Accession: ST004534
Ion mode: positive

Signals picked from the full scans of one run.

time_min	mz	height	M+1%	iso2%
1.25	665.428	4.2e5	-	-
1.25	677.510	3.6e5	-	-
1.25	669.334	3.2e5	-	-
1.25	655.350	2.1e5	-	-
1.26	669.436	1.1e6	50	18
1.26	691.545	1.1e6	-	-
1.26	666.617	6.5e5	-	-
1.26	658.611	3.6e5	-	-
1.26	658.510	2.6e5	-	-
1.26	679.309	2.3e5	-	-
1.26	657.365	2.1e5	-	-
1.26	675.634	1.8e5	-	-
1.28	693.562	1.1e6	-	-
1.28	680.420	8.9e5	33	-
1.28	663.377	7.9e5	-	-
1.28	655.381	7.2e5	-	-
1.28	697.364	2.9e5	-	-
1.28	670.411	2.6e5	66	-
1.28	661.572	2.5e5	-	-
1.28	677.682	1.4e5	-	-
1.29	691.604	5.0e5	-	-
1.29	663.391	3.3e5	-	-
1.29	663.355	1.8e5	-	-
1.30	659.521	1.3e6	41	-
1.30	685.371	4.7e5	-	-
1.30	659.287	4.3e5	-	-
1.30	651.554	3.6e5	-	-
1.30	667.620	3.0e5	-	-
1.31	664.456	7.1e7	-	-
1.31	661.537	4.5e6	-	-
1.31	687.567	2.3e6	-	-
1.31	694.493	1.2e6	-	-
1.31	690.567	7.8e5	-	-
1.31	684.202	7.3e5	-	-
1.31	692.551	6.0e5	-	-
1.31	672.625	4.2e5	57	-
1.31	695.390	4.1e5	-	-
1.31	657.505	3.4e5	-	-
1.31	656.385	3.3e5	-	-
1.31	654.286	2.8e5	-	-
1.31	687.200	2.3e5	-	-
1.31	696.501	2.1e5	-	-
1.32	679.417	2.0e6	-	-
1.32	675.599	1.3e6	43	-
1.32	656.582	1.0e6	-	-
1.32	681.481	1.0e6	-	-
1.32	675.675	1.0e6	54	-
1.32	678.479	5.9e5	34	-
1.32	666.536	4.5e5	-	-
1.32	686.556	3.9e5	-	-
1.32	696.649	2.5e5	-	-
1.33	663.514	8.9e5	54	-
1.33	684.611	5.3e5	-	-
1.33	699.407	3.8e5	-	-
1.33	670.608	3.0e5	-	-
1.33	675.467	2.4e5	-	-
1.33	676.266	2.2e5	-	-
1.35	685.435	1.1e8	47	-
1.35	671.573	1.0e7	52	-
1.35	662.540	1.9e6	-	-
1.35	663.335	6.0e5	60	-
1.35	694.566	4.6e5	-	-
1.35	667.486	4.6e5	-	-
1.38	700.410	2.6e5	-	-
1.38	734.490	1.5e5	-	-
1.38	749.589	9.7e4	-	-
1.38	700.373	9.3e4	-	-
1.38	735.612	9.0e4	-	-
1.39	708.492	5.3e5	-	-
1.39	732.551	5.0e5	-	-
1.39	723.505	4.1e5	-	-
1.39	737.451	1.6e5	-	-
1.39	732.417	1.6e5	-	-
1.39	723.597	1.3e5	-	-
1.39	747.377	1.3e5	-	-
1.41	700.523	2.2e5	-	-
1.41	727.399	1.3e5	-	-
1.42	732.666	6.9e5	-	-
1.42	744.585	6.5e5	46	-
1.42	722.475	2.6e5	-	-
1.42	708.612	2.1e5	58	-
1.42	729.639	1.7e5	-	-
1.42	724.640	1.2e5	-	-
1.42	745.671	1.1e5	-	-
1.42	731.565	9.6e4	-	-
1.42	712.413	9.1e4	-	-
1.42	727.781	8.0e4	-	-
1.42	721.085	7.5e4	-	-
1.42	715.691	7.5e4	-	-
1.43	711.574	7.9e6	43	-
1.43	721.506	1.1e6	-	-
1.43	740.557	5.7e5	-	-
1.43	706.538	5.4e5	-	-
1.43	741.602	4.7e5	-	-
1.43	737.488	4.2e5	-	-
1.43	714.574	3.6e5	-	-
1.43	727.460	3.2e5	40	-
1.43	716.552	2.4e5	-	-
1.43	706.066	2.3e5	-	-
1.43	737.586	2.1e5	-	-
1.43	735.442	1.9e5	-	-
1.43	715.480	1.8e5	-	-
1.43	748.113	1.8e5	82	-
1.43	723.335	1.6e5	-	-
1.43	739.654	1.3e5	-	-
1.43	718.534	1.1e5	-	-
1.43	743.475	1.0e5	-	-
1.43	749.589	1.0e5	-	-
1.43	707.631	8.6e4	-	-
1.43	710.453	8.6e4	-	-
1.44	703.574	7.3e6	42	-
1.44	703.412	3.0e6	-	-
1.44	717.599	2.0e6	-	-
1.44	720.588	1.9e6	-	-
1.44	742.571	1.4e6	-	-
1.44	722.594	5.4e5	-	-
1.44	734.097	5.0e5	48	-
1.44	722.550	3.2e5	-	-
1.44	713.644	3.1e5	-	-
1.44	733.558	2.6e5	-	-
1.44	719.256	1.7e5	-	-
1.44	718.391	1.6e5	-	-
1.44	707.580	1.5e5	-	-
1.44	747.572	1.4e5	-	-
1.44	738.453	1.4e5	-	-
1.44	719.458	1.2e5	-	-
1.44	745.555	1.1e5	-	-
1.44	736.640	1.0e5	-	-
1.44	744.399	1.0e5	-	-
1.44	730.484	9.4e4	-	-
1.45	731.607	1.4e6	-	-
1.45	747.496	2.5e5	-	-
1.45	735.488	2.1e5	-	-
1.45	717.387	2.0e5	-	-
1.45	704.623	1.9e5	-	-
1.45	730.530	1.5e5	-	-
1.45	702.575	1.4e5	-	-
1.45	734.661	1.2e5	-	-
1.45	706.488	1.1e5	-	-
1.45	718.815	9.2e4	-	-
1.45	704.882	9.0e4	-	-
1.47	731.662	1.5e6	-	-
1.47	741.526	5.0e5	-	-
1.47	746.374	3.6e5	-	-
1.47	733.616	2.5e5	-	-
1.47	717.364	2.2e5	-	-
1.47	746.357	2.1e5	-	-
1.47	729.416	1.6e5	-	-
1.47	718.293	1.6e5	-	-
1.47	725.641	1.5e5	-	-
1.47	710.686	1.4e5	-	-
1.47	705.328	1.1e5	-	-
1.47	727.620	1.0e5	-	-
1.47	736.444	1.0e5	-	-
1.48	735.572	1.4e6	-	-
1.48	715.583	1.3e6	-	-
1.48	743.615	8.2e5	-	-
1.48	714.539	3.6e5	-	-
1.48	702.539	2.9e5	-	-
1.48	710.560	2.3e5	-	-
1.48	731.415	2.2e5	-	-
1.48	716.652	1.7e5	-	-
1.48	706.629	1.1e5	93	-
1.48	741.484	1.0e5	-	-
1.48	713.495	1.0e5	-	-
1.49	701.409	1.9e7	48	-
1.49	739.605	3.0e6	-	-
1.49	745.630	1.2e6	-	-
1.49	705.584	1.1e6	28	-
1.49	707.491	9.6e5	-	-
1.49	702.324	7.6e5	-	-
1.49	711.541	6.2e5	44	-
1.49	746.599	5.0e5	-	-
1.49	710.626	4.0e5	-	-
1.49	740.673	3.9e5	62	-
1.49	728.560	3.7e5	-	-
1.49	707.365	3.4e5	-	-
1.49	729.598	3.0e5	40	-
1.49	744.550	2.5e5	-	-
1.49	709.447	2.1e5	-	-
1.49	705.130	1.6e5	-	-
1.49	709.510	1.5e5	-	-
1.49	702.662	1.5e5	-	-
1.49	738.542	1.4e5	-	-
1.49	707.864	1.2e5	-	-
1.49	700.578	1.2e5	-	-
1.49	700.657	1.1e5	-	-
1.49	737.644	6.5e4	-	-
1.50	718.634	1.9e6	-	-
1.50	722.512	1.2e6	-	-
1.50	725.397	6.4e5	39	-
1.50	712.638	5.7e5	-	-
1.50	726.511	4.2e5	29	82
1.50	720.638	3.1e5	34	-
1.50	744.490	2.3e5	-	-
1.50	720.082	1.7e5	-	-
1.50	724.493	1.6e5	-	-
1.51	748.542	3.1e6	43	-
1.51	749.507	1.4e6	-	-
1.51	721.477	1.3e6	-	-
